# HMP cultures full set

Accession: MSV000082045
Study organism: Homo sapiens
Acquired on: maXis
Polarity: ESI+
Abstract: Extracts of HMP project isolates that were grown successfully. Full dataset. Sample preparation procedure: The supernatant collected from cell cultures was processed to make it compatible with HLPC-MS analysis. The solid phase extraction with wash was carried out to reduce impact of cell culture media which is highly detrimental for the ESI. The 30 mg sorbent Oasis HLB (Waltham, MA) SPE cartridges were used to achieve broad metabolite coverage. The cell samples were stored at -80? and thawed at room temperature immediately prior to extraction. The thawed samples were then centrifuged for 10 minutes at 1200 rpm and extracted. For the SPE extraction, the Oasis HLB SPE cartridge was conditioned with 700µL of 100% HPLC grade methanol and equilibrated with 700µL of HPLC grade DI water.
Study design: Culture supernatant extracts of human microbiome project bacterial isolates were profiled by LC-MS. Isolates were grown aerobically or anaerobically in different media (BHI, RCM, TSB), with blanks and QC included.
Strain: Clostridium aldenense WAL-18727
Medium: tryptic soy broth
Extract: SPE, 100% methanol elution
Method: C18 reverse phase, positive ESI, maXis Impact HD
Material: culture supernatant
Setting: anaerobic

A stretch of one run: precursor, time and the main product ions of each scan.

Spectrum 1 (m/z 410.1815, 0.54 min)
181.100   100.0
245.099   45.2
182.103   11.5
125.073   9.0
246.102   5.3
120.082   4.5
166.088   3.4
153.105   2.4
227.091   2.2

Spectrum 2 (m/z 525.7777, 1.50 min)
213.123   100.0
419.720   22.9
110.070   20.6
363.178   17.7
266.123   16.1
420.221   14.6
155.092   13.4
405.724   12.8
214.127   10.5
235.118   9.6
116.070   8.1
315.155   7.8
525.778   7.7
363.682   7.1

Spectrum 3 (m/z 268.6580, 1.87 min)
86.097   100.0
84.079   64.2
129.102   59.8
240.133   37.1
122.095   21.8
259.146   21.8
257.083   17.9
160.079   16.6
164.984   16.6
244.148   15.7
223.142   15.3
84.042   14.8
168.099   14.4
84.959   13.5

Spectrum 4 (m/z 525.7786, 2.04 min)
213.124   100.0
110.071   26.5
419.720   26.5
155.093   18.5
363.178   17.0
266.126   16.0
405.721   13.4
235.120   12.8
420.222   11.8
214.126   11.3
525.778   8.6
116.071   7.1
315.154   6.9
468.245   6.1

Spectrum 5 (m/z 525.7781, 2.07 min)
213.124   100.0
419.719   27.2
110.070   23.5
155.092   18.9
266.125   17.6
363.177   15.7
420.222   15.2
405.722   12.7
214.128   11.5
235.118   10.5
525.779   8.8
116.070   8.2
406.226   6.1
249.098   5.4

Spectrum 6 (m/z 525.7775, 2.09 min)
213.124   100.0
110.071   30.1
419.720   26.9
266.125   19.1
363.178   19.0
155.092   18.9
235.119   15.5
420.221   15.2
405.723   14.5
525.775   10.5
214.126   10.4
116.071   8.4
406.225   7.3
249.098   7.3

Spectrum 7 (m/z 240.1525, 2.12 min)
86.096   100.0
110.071   78.1
223.158   30.7
234.125   24.9
166.063   23.7
116.072   18.5
235.123   12.0
190.135   10.1
95.059   9.2
178.140   7.4
179.137   7.1
183.095   6.5
207.161   6.5
93.046   6.4

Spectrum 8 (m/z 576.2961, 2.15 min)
314.168   100.0
576.296   46.5
213.121   38.6
217.116   34.7
419.716   34.5
110.070   28.6
266.122   27.6
235.117   20.8
155.091   20.5
315.170   17.6
363.175   14.8
420.216   14.1
468.240   13.6
216.122   10.4

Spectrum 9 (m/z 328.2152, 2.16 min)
116.067   100.0
185.160   64.0
183.144   38.1
213.155   36.2
86.094   32.3
211.139   26.4
229.149   17.1
186.164   5.6
117.071   5.5
184.147   5.0
214.157   4.2
212.142   4.2
326.199   3.9

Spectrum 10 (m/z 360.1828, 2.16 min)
213.118   100.0
245.123   53.1
217.129   46.4
120.078   46.4
360.186   21.6
116.067   19.5
183.145   11.3
181.092   7.6
84.079   7.4
218.131   6.3
257.070   6.0
211.140   5.9
214.122   5.8
246.129   5.3

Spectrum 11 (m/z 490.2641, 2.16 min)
263.133   100.0
120.077   61.3
116.067   49.5
406.224   33.5
216.118   29.2
230.133   22.8
291.163   20.9
339.182   17.4
488.242   17.0
341.174   14.1
311.189   14.0
198.108   13.5
321.174   13.1
245.122   12.6

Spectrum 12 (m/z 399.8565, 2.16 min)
213.118   100.0
388.158   69.3
112.084   36.6
388.661   30.3
110.067   29.3
214.121   25.8
116.067   25.6
310.132   16.4
86.094   15.2
374.159   14.9
221.096   13.9
181.092   12.0
101.069   11.9
193.104   11.6

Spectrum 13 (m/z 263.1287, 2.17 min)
120.075   100.0
116.066   68.5
263.129   25.8
121.079   9.0
103.049   6.9
117.068   4.1

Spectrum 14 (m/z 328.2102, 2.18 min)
116.066   100.0
185.157   57.3
213.151   38.7
86.093   34.4
183.142   30.6
211.136   21.5
229.145   14.4
186.160   6.7
117.068   4.5
212.138   4.4
184.145   4.0
214.154   3.5
326.195   2.9
328.209   2.5

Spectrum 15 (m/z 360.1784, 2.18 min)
213.115   100.0
183.142   61.9
217.125   55.9
245.119   53.4
360.179   43.6
120.076   42.2
211.135   32.4
181.091   16.2
116.064   15.0
263.131   13.9
214.117   13.5
257.071   11.7
86.093   9.7
121.077   4.8

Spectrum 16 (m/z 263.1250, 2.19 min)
120.074   100.0
116.064   76.3
263.125   24.5
121.077   7.2
103.048   5.4
117.068   4.3

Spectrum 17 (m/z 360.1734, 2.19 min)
213.111   100.0
245.115   51.2
217.121   48.2
120.074   42.9
183.140   33.8
360.173   29.5
116.064   23.2
211.132   15.7
214.116   8.3
246.121   7.0
257.067   6.8
218.124   6.7
263.130   5.8
181.086   5.6

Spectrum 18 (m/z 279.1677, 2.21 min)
116.062   100.0
129.093   58.6
84.075   41.3
230.133   32.9
86.090   24.2
256.148   12.0
212.123   6.2
117.064   5.8
183.136   5.7
84.038   5.5
110.061   4.3
185.153   4.2
208.146   4.0
210.146   3.8

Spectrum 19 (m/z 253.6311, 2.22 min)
136.064   100.0
129.091   81.3
116.061   45.6
84.073   27.0
119.038   24.1
228.152   21.9
91.046   16.3
147.030   12.5
215.121   7.3
137.067   6.6
183.132   6.6
130.093   5.4
120.070   4.3
210.143   4.2

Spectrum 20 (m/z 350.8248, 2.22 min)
110.061   100.0
213.105   56.2
315.126   49.2
116.060   44.3
155.079   36.6
266.102   31.7
101.062   27.0
84.037   24.1
259.114   22.4
86.089   18.5
183.134   18.2
249.078   14.9
207.106   12.7
235.100   10.9

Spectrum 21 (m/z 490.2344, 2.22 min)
216.105   100.0
406.199   93.8
291.147   51.9
212.111   35.4
198.095   32.5
263.154   29.3
150.078   28.9
321.154   28.4
436.208   27.6
311.170   27.3
339.163   26.7
217.111   23.9
234.114   21.8
357.172   21.6

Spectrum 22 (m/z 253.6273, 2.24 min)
129.089   100.0
136.062   95.1
116.059   47.8
84.072   40.5
119.037   33.0
91.044   32.2
228.148   20.0
147.030   18.4
120.068   15.8
110.059   13.4
137.065   13.0
86.086   10.0
215.119   5.9
130.095   5.2

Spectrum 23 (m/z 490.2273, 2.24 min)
216.102   100.0
406.194   92.3
291.142   65.5
212.107   41.2
436.201   34.6
321.149   32.0
198.093   31.5
311.166   30.8
150.076   30.6
263.151   26.1
339.161   25.0
116.058   24.7
357.167   23.9
245.105   22.8

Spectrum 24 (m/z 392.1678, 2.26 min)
380.123   100.0
213.096   96.9
183.126   84.3
116.055   75.1
249.128   62.8
136.057   58.1
110.057   49.1
86.085   42.2
211.117   40.3
269.072   30.5
235.088   24.5
363.131   23.5
392.167   21.7
277.119   20.2

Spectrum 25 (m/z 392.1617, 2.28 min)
116.053   100.0
213.094   88.2
380.117   86.7
249.124   71.7
136.056   66.8
110.055   49.8
86.084   45.5
235.084   31.9
269.068   28.8
183.124   25.4
363.126   20.9
277.116   18.2
166.037   17.9
84.032   16.6

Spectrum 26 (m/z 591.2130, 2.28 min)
213.093   100.0
269.068   27.3
485.170   21.7
591.214   18.6
110.055   15.7
314.125   15.2
235.086   13.8
397.108   13.7
485.672   13.3
380.115   12.0
214.096   11.5
266.087   10.3
116.053   9.8
328.177   9.2

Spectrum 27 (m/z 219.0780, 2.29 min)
120.061   100.0
219.078   50.0
191.087   13.9
146.072   12.4
128.038   9.6
121.065   8.1
174.065   6.2
103.037   4.1
91.039   4.0
113.015   3.6
192.089   2.9
147.078   2.6
148.052   2.2

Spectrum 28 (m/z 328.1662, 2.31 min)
229.115   100.0
169.104   27.5
328.166   27.2
197.095   25.8
230.117   10.3
195.079   8.1
231.129   4.9
86.081   4.0
183.118   3.4
211.108   2.7
139.099   2.6
116.050   2.4
198.097   2.2
215.102   2.2

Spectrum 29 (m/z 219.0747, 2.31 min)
120.059   100.0
219.074   54.9
191.085   14.6
146.071   13.7
110.052   13.1
121.062   12.8
86.081   12.4
128.036   8.8
174.062   4.8
103.035   3.7
166.031   3.6
91.038   3.5
143.098   3.5
160.048   3.3

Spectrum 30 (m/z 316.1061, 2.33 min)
272.084   100.0
229.112   35.2
200.113   28.7
86.079   25.3
112.065   23.0
183.089   18.8
104.033   17.2
188.060   15.1
213.049   14.6
110.050   14.3
227.070   14.3
120.060   12.9
141.075   12.5
273.090   11.7

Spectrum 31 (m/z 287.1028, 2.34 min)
116.047   100.0
214.086   72.6
142.069   38.9
186.097   22.0
112.064   14.9
127.060   14.4
169.074   13.5
120.056   12.6
197.063   7.6
215.088   7.0
155.050   7.0
117.050   5.9
157.077   5.5
156.062   4.3

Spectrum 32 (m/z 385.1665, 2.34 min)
215.095   100.0
272.105   34.6
127.060   17.2
155.050   17.1
385.166   10.4
216.098   8.5
86.079   8.3
268.111   6.4
273.108   3.5
169.099   3.5
339.170   3.1
171.078   2.9
240.122   2.5

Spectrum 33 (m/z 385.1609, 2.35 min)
215.092   100.0
272.101   34.2
155.047   16.0
127.059   14.6
385.161   11.3
216.095   8.1
86.077   6.9
268.107   6.7
273.104   3.9
169.097   3.3
339.165   3.2
171.075   3.1
240.118   2.4

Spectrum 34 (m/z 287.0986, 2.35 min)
116.045   100.0
214.083   69.8
142.066   39.3
186.094   20.8
120.054   15.6
127.058   15.4
169.072   15.4
112.062   13.3
86.077   10.2
110.047   8.6
197.062   8.2
155.046   6.2
215.086   5.6
113.046   5.6

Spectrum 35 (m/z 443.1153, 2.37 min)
116.043   100.0
110.045   60.4
372.104   25.6
312.080   24.5
443.115   14.0
320.092   13.7
266.099   12.8
298.085   12.5
386.097   11.6
84.061   11.3
120.053   9.6
129.072   9.1
377.105   7.3
155.056   6.8

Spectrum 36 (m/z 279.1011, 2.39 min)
86.075   100.0
116.041   27.7
136.042   22.7
120.050   16.4
166.042   8.7
110.044   7.2
129.069   5.7
137.044   4.7
84.060   4.6
87.079   4.4
107.021   4.4
279.103   4.1
249.097   3.6
121.051   3.5

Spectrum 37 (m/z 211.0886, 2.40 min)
211.089   100.0
154.033   11.2
86.073   11.0
183.100   9.3
138.091   4.2
98.034   4.0
114.062   3.6
155.114   3.5
155.039   1.4
153.023   1.2
127.054   0.9
184.105   0.8
139.095   0.8
194.066   0.7

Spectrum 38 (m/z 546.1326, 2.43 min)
376.076   100.0
261.047   84.8
233.060   49.5
136.035   23.1
377.080   22.6
116.036   19.0
215.076   15.6
268.088   15.2
262.050   12.8
143.076   11.2
279.052   10.5
234.063   6.8
171.063   6.6
431.103   6.5

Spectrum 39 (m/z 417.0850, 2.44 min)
155.034   100.0
302.057   70.3
127.047   55.6
120.044   26.5
274.071   23.9
116.035   18.6
417.085   18.1
263.058   15.9
303.060   11.0
156.037   7.4
128.050   3.9
275.074   3.2
264.062   2.5
360.081   2.4

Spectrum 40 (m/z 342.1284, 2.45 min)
229.081   100.0
342.128   23.9
183.090   20.6
211.076   16.7
86.069   13.4
230.084   9.5
245.108   2.3

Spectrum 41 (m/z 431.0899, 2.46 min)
169.043   100.0
316.064   76.6
263.054   73.3
120.042   68.1
431.090   64.2
141.056   56.2
116.033   36.1
360.075   22.8
245.049   20.0
217.064   18.8
317.067   11.5
264.057   10.7
121.045   6.1
170.046   6.1

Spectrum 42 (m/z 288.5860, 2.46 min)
110.035   100.0
116.033   68.1
251.069   42.0
223.083   37.9
86.068   25.4
178.076   22.7
111.038   6.0
252.072   4.7
138.021   4.3
224.086   4.2
161.057   3.8
117.035   3.3
95.029   3.2
206.062   3.2

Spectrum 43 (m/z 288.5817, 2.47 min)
110.034   100.0
116.031   75.1
251.065   44.5
223.080   40.6
86.067   26.0
178.074   25.8
252.068   6.2
111.036   6.0
224.083   4.9
117.033   4.5
138.019   4.4
161.054   4.1
95.028   3.4
206.060   3.2

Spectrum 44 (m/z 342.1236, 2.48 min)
229.077   100.0
183.087   86.0
211.072   45.8
86.067   44.3
342.124   40.4
245.105   18.8
185.102   18.2
116.030   13.0
230.080   11.3
199.114   10.8
212.076   8.9
184.092   7.2
213.087   5.5
110.034   4.9

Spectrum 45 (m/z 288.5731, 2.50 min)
110.030   100.0
116.028   88.5
251.058   54.2
223.074   43.8
86.065   29.0
178.068   20.5
252.060   8.3
224.075   6.2
111.033   5.9
117.030   4.4
138.015   3.9
161.050   3.9
206.053   2.9
183.082   2.7

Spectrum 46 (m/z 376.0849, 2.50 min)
116.028   100.0
120.036   94.8
233.079   74.4
261.064   30.2
86.065   28.1
315.055   12.4
84.050   9.7
234.081   7.3
229.071   6.9
121.039   6.7
262.068   3.6
117.030   3.4
129.056   3.4
224.062   3.0

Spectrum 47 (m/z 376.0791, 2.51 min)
116.026   100.0
120.034   95.9
233.075   67.7
86.063   30.5
261.059   24.8
84.048   12.4
315.050   11.7
121.037   7.4
234.079   6.2
229.066   5.5
263.038   4.9
117.027   4.7
129.052   4.4
312.040   4.0

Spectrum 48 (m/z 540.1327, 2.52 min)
427.091   100.0
540.132   76.8
211.063   71.7
183.079   56.7
330.076   29.5
428.094   26.5
86.063   21.1
126.006   12.0
98.023   11.1
421.120   10.3
308.078   9.6
116.026   8.6
212.067   8.3
184.082   7.7

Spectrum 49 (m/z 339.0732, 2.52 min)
116.026   100.0
239.023   36.9
86.063   35.5
110.029   21.1
167.029   16.5
229.069   12.8
183.080   9.1
211.047   8.6
165.998   8.6
195.011   8.5
122.024   6.8
143.064   6.7
222.003   6.0
144.067   5.9

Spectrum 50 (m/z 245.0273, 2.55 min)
245.027   100.0
154.010   53.0
120.031   41.7
217.043   14.7
172.041   6.6
98.019   6.4
153.001   5.8
155.013   3.5
121.035   2.7
86.060   2.2
148.014   2.1
200.024   2.1
125.017   1.6
103.011   1.6

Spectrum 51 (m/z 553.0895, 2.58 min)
326.063   100.0
229.053   23.7
327.066   18.2
200.051   11.7
228.032   6.6
86.058   4.1
325.044   4.1
155.048   3.3
230.056   2.9
141.040   2.5
213.030   2.4
183.031   2.2

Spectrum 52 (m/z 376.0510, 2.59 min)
229.050   100.0
376.051   49.7
120.025   46.0
217.034   45.8
245.016   37.0
279.042   15.5
183.066   10.5
230.053   10.0
263.019   8.4
211.047   8.0
86.057   7.3
246.019   4.2
218.037   4.0
121.028   2.7

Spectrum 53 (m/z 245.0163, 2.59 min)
245.017   100.0
120.025   61.9
154.003   40.6
98.015   13.6
217.034   8.4
172.034   5.9
152.995   5.1
121.028   5.1
103.006   2.5
130.989   2.2
155.006   1.9
126.020   1.8
86.056   1.7
137.007   1.3

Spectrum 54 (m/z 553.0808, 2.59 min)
326.059   100.0
229.050   29.6
327.061   18.1
200.048   12.1
228.031   6.6
86.057   6.3
325.038   5.0
213.026   4.6
230.054   3.9
141.037   3.7
155.045   3.4
183.031   3.1
116.016   3.1
429.040   2.5

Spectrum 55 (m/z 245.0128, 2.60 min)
245.013   100.0
120.024   44.1
154.000   22.4
98.013   8.2
217.031   7.6
172.031   3.2
121.027   2.9
152.994   2.5
155.004   1.3
218.035   1.1
130.987   1.1
126.019   0.9
103.005   0.9

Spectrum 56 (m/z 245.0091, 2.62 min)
245.009   100.0
120.022   36.9
153.998   19.4
98.012   8.5
217.027   5.9
121.024   3.5
172.028   3.1
152.990   2.2
155.001   2.1
218.028   1.3
126.016   1.3
130.983   1.1
148.006   0.8
137.005   0.8

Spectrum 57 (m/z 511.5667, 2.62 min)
116.013   100.0
86.054   32.1
226.008   30.6
213.020   24.3
129.039   13.1
198.027   10.3
326.049   10.2
215.035   9.9
339.035   9.3
115.031   8.7
468.014   8.6
84.039   8.2
348.042   8.0
120.022   7.9

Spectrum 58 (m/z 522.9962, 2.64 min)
522.997   100.0
260.994   66.6
120.021   60.6
407.990   55.3
136.008   54.7
116.013   47.9
263.008   43.8
233.013   37.2
360.015   31.4
245.007   28.0
312.037   24.9
197.031   24.0
217.026   23.1
169.050   19.9

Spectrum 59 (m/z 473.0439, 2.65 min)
473.044   100.0
229.042   44.8
120.022   22.8
376.038   21.7
217.027   17.7
245.008   13.0
360.016   7.7
279.034   7.2
195.016   5.1
230.044   4.7
377.042   4.4
342.017   4.3
125.993   3.9
98.011   3.8

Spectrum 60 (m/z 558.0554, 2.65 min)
360.015   100.0
263.010   26.4
361.018   21.2
171.065   3.9
264.012   3.8
116.013   2.6
362.020   2.3
199.046   2.3
125.992   2.2
327.051   2.2

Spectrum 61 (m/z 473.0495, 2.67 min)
473.049   100.0
229.045   39.5
120.023   22.2
376.044   21.8
217.030   17.7
245.011   16.1
263.013   8.4
360.020   6.9
279.036   6.5
116.014   6.0
342.020   5.9
125.994   5.7
183.062   5.4
211.044   5.3

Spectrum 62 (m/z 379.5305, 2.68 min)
118.031   100.0
217.032   92.7
120.024   89.2
245.015   83.9
143.050   74.9
344.020   74.3
226.996   69.9
171.033   68.7
268.043   57.7
102.006   55.5
116.017   45.3
84.005   36.4
199.014   34.2
326.020   33.8

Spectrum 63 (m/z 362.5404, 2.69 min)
116.017   100.0
337.071   25.2
217.035   24.5
155.011   18.8
245.017   15.8
86.057   11.7
252.020   11.4
183.067   10.4
120.026   9.6
127.028   6.5
117.020   5.4
338.072   3.4
218.037   3.4
240.062   3.3

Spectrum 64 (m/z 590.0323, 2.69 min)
213.027   100.0
360.028   15.4
203.029   13.0
155.047   11.3
120.026   11.0
214.029   10.1
231.011   8.9
116.017   8.0
245.016   5.3
361.031   3.7
378.013   3.3
590.033   2.5
217.034   2.2
403.979   2.1

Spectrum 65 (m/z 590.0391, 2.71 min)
213.029   100.0
360.032   15.7
120.028   11.8
214.031   11.0
203.031   10.5
231.014   10.1
155.049   9.5
116.018   8.9
245.020   5.2
361.035   3.8
378.019   3.1
217.037   2.4
403.986   2.4
475.028   2.3

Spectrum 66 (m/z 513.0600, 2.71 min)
245.005   100.0
171.074   29.3
120.027   23.4
116.018   19.2
199.056   18.5
217.038   17.2
342.030   15.0
86.058   13.7
455.064   13.1
246.007   10.6
195.027   9.8
84.007   9.1
125.998   8.0
227.001   6.2

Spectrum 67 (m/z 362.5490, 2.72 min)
116.020   100.0
337.078   24.0
217.040   21.2
245.023   13.8
155.014   12.7
86.059   12.4
183.070   10.0
252.026   7.1
120.029   6.9
127.031   5.0
117.022   4.4
338.079   4.2
240.068   3.0
246.024   2.7

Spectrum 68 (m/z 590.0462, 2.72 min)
213.032   100.0
116.020   19.6
120.029   18.4
360.036   16.2
214.034   12.2
203.034   11.8
155.051   10.0
231.018   8.6
229.055   8.1
245.023   6.5
183.068   5.5
155.014   5.2
86.059   4.8
378.020   4.3

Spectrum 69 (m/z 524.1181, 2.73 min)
197.044   100.0
312.057   95.0
169.061   68.8
116.020   54.8
310.080   21.8
172.058   21.1
409.105   20.8
185.083   18.7
213.068   17.7
159.023   16.9
313.059   15.5
86.058   15.4
381.123   11.1
198.046   10.8

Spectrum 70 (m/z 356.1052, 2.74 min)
243.069   100.0
154.094   67.1
356.106   64.9
239.076   29.4
211.093   19.9
116.021   15.3
86.060   12.6
194.035   12.1
98.055   11.8
244.073   10.8
197.083   8.9
155.098   8.8
238.983   5.8
309.014   4.6

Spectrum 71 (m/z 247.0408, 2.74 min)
120.030   100.0
247.041   73.1
174.053   50.5
219.056   44.2
220.057   12.7
121.033   9.9
156.024   7.5
202.037   7.4
91.016   7.1
112.987   6.9
100.033   5.3
175.059   4.5
85.004   3.9
112.028   3.8

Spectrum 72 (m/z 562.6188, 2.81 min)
344.058   100.0
171.088   74.0
227.020   50.7
120.037   48.6
118.044   45.0
217.055   40.8
199.072   38.4
199.037   36.9
342.059   36.7
245.039   32.7
455.102   30.0
292.060   23.3
195.042   17.9
326.054   17.6

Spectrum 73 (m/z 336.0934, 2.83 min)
120.039   100.0
86.066   51.2
132.055   36.1
171.090   27.5
183.067   19.9
195.044   18.8
296.095   14.1
199.075   13.8
245.046   10.9
314.076   10.7
126.009   7.6
167.059   6.9
217.057   6.9
294.077   6.5

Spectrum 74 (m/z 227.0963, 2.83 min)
227.096   100.0
86.066   49.7
182.091   24.1
199.112   17.2
114.049   11.9
154.105   10.9
155.105   4.5
200.113   2.5
98.059   2.0
87.070   1.4
207.035   1.4
87.026   1.3
97.028   1.3
167.927   1.3

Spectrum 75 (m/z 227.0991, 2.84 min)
227.099   100.0
86.067   54.8
182.093   22.9
154.106   12.0
199.113   11.6
114.052   9.9
181.037   3.5
87.071   3.4
112.074   2.0
183.096   1.8
98.063   1.6
115.053   1.5
200.118   1.5
113.076   1.4

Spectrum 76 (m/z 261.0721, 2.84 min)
120.040   100.0
261.071   79.9
233.086   18.0
86.067   17.8
216.066   12.9
188.079   10.5
105.033   8.8
121.043   7.5
114.050   6.2
112.996   4.9
132.036   4.0
114.005   3.9
103.019   3.1
234.087   3.1

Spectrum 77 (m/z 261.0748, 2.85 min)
120.041   100.0
261.076   77.8
86.068   30.2
233.089   26.0
188.081   12.5
216.069   11.6
121.045   7.5
114.053   7.1
112.998   5.5
234.090   4.9
91.025   4.7
105.038   3.3
148.027   3.3
170.051   3.2

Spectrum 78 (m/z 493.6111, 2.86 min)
116.032   100.0
136.031   40.4
235.068   29.0
365.100   25.6
155.031   20.6
337.113   18.4
120.041   16.8
217.063   15.8
263.052   14.0
245.049   13.2
480.126   13.2
399.073   13.0
166.033   12.9
183.090   9.4

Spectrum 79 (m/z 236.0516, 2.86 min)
120.041   100.0
166.032   58.7
121.045   11.3
167.036   8.6
190.059   3.1
103.020   2.9
149.010   2.6
131.007   2.5

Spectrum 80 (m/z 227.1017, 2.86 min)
227.100   100.0
86.066   60.8
181.042   24.0
114.051   21.7
154.108   19.4
199.115   17.5
111.027   16.6
132.038   15.2
209.981   13.4
98.065   10.1
132.001   8.8
168.021   8.8
200.042   8.8
129.063   7.4

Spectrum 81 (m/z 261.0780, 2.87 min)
120.044   100.0
261.077   43.4
86.070   26.8
233.094   24.1
188.086   18.5
216.071   8.3
112.998   7.1
121.048   7.0
136.032   7.0
189.084   6.7
107.021   6.2
234.099   6.1
91.024   5.4
103.023   4.7

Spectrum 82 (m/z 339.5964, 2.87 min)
212.052   100.0
116.033   74.0
185.049   25.0
325.099   22.5
86.069   15.7
195.032   14.7
213.055   12.2
168.026   5.1
167.020   4.9
223.017   4.9
117.035   4.5
183.037   4.5
197.045   4.0
240.041   3.7

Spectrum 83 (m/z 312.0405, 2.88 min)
312.041   100.0
295.019   53.9
156.033   30.2
168.030   11.1
194.038   10.6
129.030   9.6
188.014   9.1
180.026   8.0
167.023   6.3
222.024   5.9
296.021   5.7
170.043   5.1
146.016   5.0
154.019   4.9

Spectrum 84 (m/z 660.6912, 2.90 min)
344.082   100.0
197.071   36.8
169.085   34.9
227.037   26.7
296.111   23.1
345.085   18.6
395.152   17.5
583.157   17.1
199.050   15.3
86.071   13.4
120.045   13.2
228.038   12.8
342.083   12.0
229.052   11.0

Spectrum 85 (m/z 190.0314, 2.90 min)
130.027   100.0
190.030   21.1
172.025   14.5
131.027   5.0
103.027   3.5
128.012   2.2
144.038   2.2

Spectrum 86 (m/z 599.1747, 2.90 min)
473.138   100.0
474.143   28.9
230.047   22.8
197.071   22.3
217.070   22.2
169.086   19.6
116.037   19.3
120.046   16.5
376.113   14.6
331.067   14.0
360.089   11.9
245.056   10.9
412.123   9.2
86.071   9.1

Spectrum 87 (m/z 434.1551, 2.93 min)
395.162   100.0
169.089   81.8
197.075   79.9
296.119   51.0
132.067   36.3
86.073   27.1
295.112   20.6
120.048   20.0
247.097   19.3
116.039   18.0
396.165   16.9
432.099   14.3
342.091   13.4
279.096   13.1

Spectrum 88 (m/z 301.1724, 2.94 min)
301.173   100.0
84.059   53.7
129.069   48.2
147.076   33.0
130.053   24.2
238.158   6.4
283.165   5.8
284.151   4.5
85.062   2.8
95.061   2.4
265.157   2.3
155.103   2.3
148.079   2.1
131.055   1.3

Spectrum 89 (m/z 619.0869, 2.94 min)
357.021   100.0
116.041   24.8
358.024   17.4
232.005   17.4
504.053   12.6
329.033   7.8
360.102   7.6
217.078   7.3
245.066   6.9
476.064   4.6
359.021   4.4
213.069   3.8
505.057   3.5
213.998   3.3

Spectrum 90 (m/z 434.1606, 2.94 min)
197.079   100.0
293.113   86.7
395.165   80.0
169.090   79.4
86.075   59.4
296.119   51.7
132.069   43.9
116.041   43.0
180.057   39.7
247.104   39.5
432.100   33.7
120.049   28.3
194.069   24.9
225.067   22.8

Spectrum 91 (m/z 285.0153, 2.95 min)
285.015   100.0
195.006   84.2
140.014   26.4
267.011   19.3
257.027   19.0
167.020   15.3
169.033   15.1
213.013   14.0
193.029   6.3
268.013   6.0
239.024   5.8
155.021   5.7
194.031   5.0
211.039   4.6
